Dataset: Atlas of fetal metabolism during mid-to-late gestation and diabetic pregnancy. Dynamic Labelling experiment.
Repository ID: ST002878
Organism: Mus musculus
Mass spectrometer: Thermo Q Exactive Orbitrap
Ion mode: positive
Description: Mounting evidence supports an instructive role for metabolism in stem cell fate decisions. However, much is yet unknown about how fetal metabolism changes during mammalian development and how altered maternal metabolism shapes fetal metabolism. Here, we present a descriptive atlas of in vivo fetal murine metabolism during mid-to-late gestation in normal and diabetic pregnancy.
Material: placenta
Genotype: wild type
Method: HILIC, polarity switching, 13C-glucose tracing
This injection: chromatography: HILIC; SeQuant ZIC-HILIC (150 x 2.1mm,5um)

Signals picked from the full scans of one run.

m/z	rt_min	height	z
264.8882	14.35	4.0e3	-
110.0965	14.35	3.1e3	-
227.1999	14.35	2.8e3	-
187.0959	14.35	2.2e3	-
144.9270	14.41	5.5e4	-
130.0860	14.41	4.6e4	-
123.5941	14.41	9.5e3	-
268.1620	14.41	6.9e3	-
290.1696	14.41	6.1e3	-
218.9357	14.41	5.7e3	-
399.1428	14.41	4.4e3	-
147.0760	14.41	4.2e3	-
229.1536	14.41	3.9e3	-
99.0806	14.41	2.7e3	-
152.0702	14.41	2.6e3	-
223.1682	14.41	2.1e3	-
172.1075	14.47	2.0e4	-
404.1734	14.47	1.7e4	1
189.1412	14.47	1.5e4	-
304.8983	14.47	9.5e3	-
189.1455	14.47	8.8e3	-
126.1024	14.47	7.3e3	-
233.1235	14.47	6.7e3	-
117.1022	14.47	5.7e3	-
191.0528	14.47	4.7e3	-
292.8750	14.47	4.2e3	-
189.1480	14.47	4.1e3	-
180.1013	14.47	4.0e3	-
144.0474	14.47	4.0e3	-
187.1072	14.47	3.6e3	-
112.1174	14.47	3.5e3	-
191.1635	14.47	3.3e3	-
188.1279	14.47	3.2e3	-
194.0770	14.47	2.8e3	-
145.0968	14.47	2.6e3	-
155.0812	14.47	2.5e3	-
186.2212	14.47	2.5e3	-
81.0451	14.47	2.5e3	-
228.0056	14.47	2.4e3	-
213.1840	14.47	2.3e3	-
